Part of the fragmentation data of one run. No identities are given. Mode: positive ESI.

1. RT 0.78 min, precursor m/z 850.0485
185.940 3
225.936 3
234.959 3
246.926 10
247.925 3
249.899 5
277.946 3
299.931 8
317.954 3
322.927 3
329.982 3
339.938 3
344.936 5
391.924 3
411.952 4
431.949 4
452.960 2
459.983 3
471.961 5
480.006 3
523.959 3
543.959 3
550.065 3
553.018 3
563.966 10
564.955 3
583.958 2
584.009 3
655.950 2
655.996 2
656.991 4
675.978 12
808.001 100
809.000 19
813.157 3
850.046 36

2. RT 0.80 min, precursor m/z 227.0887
97.100 29
100.048 23
109.067 30
109.099 14
111.083 15
132.106 29
149.094 12
178.059 15
185.041 17
186.957 10
191.179 61
209.182 27
227.092 100

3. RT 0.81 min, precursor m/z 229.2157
95.090 15
103.077 23
145.929 19
155.109 23
163.967 15
186.049 29
187.983 22
204.964 48
212.102 28
213.075 25
229.213 100

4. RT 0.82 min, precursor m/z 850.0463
155.979 2
175.992 3
227.927 4
234.965 3
235.985 2
246.916 4
247.906 3
248.915 3
267.016 3
268.016 2
281.062 2
297.941 3
299.931 3
322.930 3
344.941 3
359.955 4
431.950 5
432.922 2
471.959 3
501.010 2
523.968 4
543.967 8
561.991 3
563.973 6
564.962 2
581.957 2
594.922 2
628.971 2
655.967 4
675.984 11
676.984 5
696.004 3
808.003 100
808.124 4
809.009 14
850.047 45

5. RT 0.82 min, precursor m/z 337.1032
209.081 16
251.204 16
267.990 11
273.137 15
275.193 17
293.177 11
311.189 53
312.127 16
335.245 12
337.101 100

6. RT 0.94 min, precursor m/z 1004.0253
162.210 1
203.017 5
293.201 7
321.922 5
324.907 5
325.229 8
432.903 7
454.328 8
469.275 4
505.269 3
515.262 4
543.510 6
545.928 6
580.252 4
824.965 6
873.033 3
943.996 100
945.001 26
946.017 7
946.567 2
949.470 2

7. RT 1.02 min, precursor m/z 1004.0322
84.084 11
229.928 14
280.794 3
454.782 13
456.954 6
478.784 2
510.776 10
533.386 11
555.422 11
715.132 16
748.471 8
872.028 6
921.927 6
924.732 6
937.338 4
943.994 100
944.258 4
944.979 12
945.059 14
945.978 7
949.992 3

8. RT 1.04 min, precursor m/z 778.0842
210.918 13
243.947 23
258.964 9
274.942 8
283.157 17
290.001 10
294.182 10
297.931 28
306.994 8
311.183 10
315.185 4
338.918 10
355.065 10
440.021 7
449.969 13
450.953 10
469.960 17
470.952 8
500.012 5
534.382 12
539.376 9
542.955 13
561.976 8
577.611 9
579.973 8
635.330 12
693.988 100
694.134 5
694.991 23
695.985 6
728.071 7
736.038 52
737.015 7
771.316 9
775.491 9
778.080 30

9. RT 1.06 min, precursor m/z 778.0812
226.042 10
266.926 4
273.996 4
283.173 16
295.231 8
312.193 8
337.945 10
338.944 13
360.926 9
369.934 8
389.941 9
414.112 9
449.960 18
475.108 4
499.053 3
500.014 10
533.376 10
541.968 11
555.417 10
561.966 10
607.930 5
675.959 5
693.493 5
693.991 100
695.000 24
695.975 7
736.043 24
737.041 21
741.293 6

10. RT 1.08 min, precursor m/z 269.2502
97.099 44
107.089 20
109.100 17
129.089 24
178.176 5
181.164 19
191.111 17
191.140 12
195.181 16
210.078 14
211.104 16
211.206 47
219.206 31
225.043 14
229.073 23
229.220 100
234.226 15
247.051 19
251.233 34
252.244 24
252.896 21
253.111 14
253.219 19
263.042 8
269.250 39

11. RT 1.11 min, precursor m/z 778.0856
149.946 12
227.929 12
246.925 10
257.940 9
261.969 12
267.000 11
297.935 32
315.181 12
317.929 13
318.917 8
338.926 10
359.280 7
429.948 15
431.952 10
434.885 8
454.951 7
541.940 12
549.391 10
555.057 7
561.989 11
563.351 15
693.992 100
694.995 15
695.040 14
717.377 4
736.030 44
737.020 17
778.085 28

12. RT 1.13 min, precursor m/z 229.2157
95.089 19
97.063 16
131.110 15
153.056 22
175.154 18
187.044 13
211.943 21
229.218 100

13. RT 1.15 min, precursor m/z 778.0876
178.065 7
223.062 4
226.909 9
251.125 8
299.916 8
315.209 23
319.164 8
320.203 7
343.218 6
382.834 3
429.950 8
451.323 3
469.956 5
511.268 6
522.389 7
541.978 5
561.986 7
578.440 5
633.977 5
693.992 100
694.465 3
694.993 14
736.041 18
737.040 10
778.079 31

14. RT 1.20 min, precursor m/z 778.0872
274.974 14
297.936 26
315.951 17
317.940 12
408.248 13
417.108 8
429.953 20
430.947 20
439.193 11
449.956 19
456.120 5
480.001 8
504.239 9
527.325 12
549.418 15
561.971 22
693.334 18
693.992 100
694.986 5
697.012 7
707.332 12
736.035 43
737.034 7
745.369 5

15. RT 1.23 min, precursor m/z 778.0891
245.929 18
247.002 10
283.157 13
285.000 10
293.186 11
297.175 16
297.939 14
306.835 14
311.184 9
313.950 15
314.356 9
315.176 18
325.923 17
329.158 17
329.190 13
409.947 10
441.266 8
446.327 8
449.953 12
460.017 19
469.970 22
493.347 26
500.023 19
541.973 14
561.406 11
561.999 26
562.980 12
673.994 14
691.667 9
693.994 100
694.974 16
695.002 15
696.004 8
736.028 49
737.110 20
778.082 99

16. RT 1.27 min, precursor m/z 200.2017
155.108 13
165.093 14
165.155 9
169.008 11
176.968 8
200.203 100

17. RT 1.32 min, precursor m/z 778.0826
236.957 9
243.952 7
305.206 10
317.937 9
325.211 7
337.940 9
338.950 10
340.187 10
340.816 7
357.187 7
391.997 8
409.936 9
427.957 10
429.944 11
431.952 10
449.953 7
469.958 6
480.788 8
486.857 4
490.309 13
533.402 12
535.253 8
536.418 7
539.928 7
543.956 5
547.436 6
562.969 8
580.976 12
581.996 19
655.960 7
688.867 3
693.995 100
694.992 15
736.048 16
737.057 12

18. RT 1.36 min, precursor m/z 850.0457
164.958 2
173.997 3
228.910 2
232.920 2
235.977 2
246.916 4
250.918 2
276.975 5
288.004 2
297.931 2
299.931 3
308.965 2
319.937 4
339.935 2
348.976 3
359.933 2
381.977 2
416.919 2
432.953 2
451.950 3
452.936 4
456.946 2
485.925 2
523.940 2
523.972 2
543.961 6
563.967 6
635.977 5
675.981 15
676.987 4
693.984 2
695.999 2
808.002 100
809.005 14
810.013 3
850.042 37

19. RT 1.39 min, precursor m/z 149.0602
105.966 15
131.998 25
149.057 100

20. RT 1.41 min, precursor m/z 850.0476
166.029 2
167.035 2
175.996 3
233.978 3
245.932 9
247.934 4
248.918 3
254.967 2
256.966 3
299.930 8
319.929 4
378.239 2
391.932 2
408.995 3
411.935 4
429.948 4
430.961 2
431.940 5
435.044 2
440.008 4
451.952 4
484.958 3
500.990 2
543.948 6
563.979 5
583.976 4
655.965 5
657.980 3
669.416 3
675.981 9
676.997 2
695.976 3
808.005 100
809.008 22
810.001 4
850.045 44

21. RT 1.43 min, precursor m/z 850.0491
165.946 2
173.992 2
244.935 2
246.919 3
254.981 3
299.932 3
319.927 3
319.947 4
320.941 4
337.943 3
339.944 2
348.978 2
359.947 3
400.017 2
404.965 2
411.939 2
431.945 5
439.994 2
451.964 8
461.933 2
471.973 3
523.928 2
543.970 9
563.969 8
564.962 3
583.977 2
587.983 2
675.795 2
675.978 16
676.972 5
695.969 2
808.001 100
809.010 20
809.973 3
846.209 2
850.043 38

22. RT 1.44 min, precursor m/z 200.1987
88.081 73
95.081 100
99.042 74
127.072 50
158.962 84
168.948 47
169.046 89
181.154 62
183.102 56
185.081 59

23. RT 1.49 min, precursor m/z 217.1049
97.059 25
107.084 23
153.093 21
184.092 5
195.005 25
217.104 100

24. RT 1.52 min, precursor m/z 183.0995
95.083 20
113.964 15
123.080 9
141.955 11
159.973 31
160.962 11
183.096 100

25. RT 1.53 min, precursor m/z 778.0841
175.986 12
227.925 19
247.013 18
247.986 8
265.141 17
294.185 11
311.176 13
312.185 32
317.190 16
317.944 20
330.959 8
339.217 8
340.921 15
341.228 9
409.954 13
420.166 7
426.869 8
449.956 11
463.179 11
470.986 17
541.961 12
543.957 22
547.403 21
561.993 10
583.012 8
583.072 8
583.986 10
590.406 10
620.594 8
693.987 100
694.974 13
695.011 21
736.043 26
736.083 20
759.279 15
778.082 55

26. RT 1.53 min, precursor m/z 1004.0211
152.071 9
297.240 6
311.200 7
387.072 6
406.105 6
430.393 9
433.947 2
493.919 8
497.157 3
509.905 10
545.292 6
645.013 10
647.400 5
675.878 5
776.569 8
873.085 6
901.534 4
937.250 4
943.994 100
945.003 17
946.014 5
949.415 5
967.168 7

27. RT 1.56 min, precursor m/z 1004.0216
80.945 9
84.083 11
183.102 7
311.191 7
357.005 3
395.397 2
493.237 8
533.398 6
557.148 8
639.982 10
668.929 4
677.962 14
727.303 6
749.908 4
750.537 2
770.963 5
792.964 4
931.177 4
932.016 5
943.537 8
943.994 100
944.177 2
944.999 15
946.021 9
950.651 6
951.176 3
983.870 7

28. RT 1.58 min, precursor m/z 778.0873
225.929 10
237.945 11
245.934 9
246.915 12
276.974 9
277.962 19
311.188 8
317.936 11
327.946 8
328.958 10
357.955 14
389.942 8
402.936 12
407.960 7
409.941 11
427.271 6
429.951 14
450.027 9
453.141 8
463.250 12
472.941 11
513.971 8
527.289 9
549.353 16
561.979 24
567.432 9
580.981 9
581.971 6
684.043 10
694.001 100
694.107 6
735.945 6
736.048 48
736.738 10
737.015 6
778.077 34

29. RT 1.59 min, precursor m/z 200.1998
97.097 9
111.110 35
153.131 26
155.977 23
164.946 21
176.971 26
181.150 28
200.196 100

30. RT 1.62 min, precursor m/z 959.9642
250.914 14
267.155 11
268.924 9
316.183 13
343.966 16
355.909 16
357.910 14
358.352 18
433.907 10
441.043 7
452.946 13
454.927 14
509.086 10
533.396 12
545.968 12
558.952 7
572.876 5
581.943 12
590.863 13
621.907 10
637.967 18
678.469 4
679.656 5
691.241 16
719.562 10
825.978 13
828.038 10
922.039 6
941.480 15
954.079 10
957.987 100
959.958 37

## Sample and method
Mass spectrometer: maXis
Run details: run type: blank
Study: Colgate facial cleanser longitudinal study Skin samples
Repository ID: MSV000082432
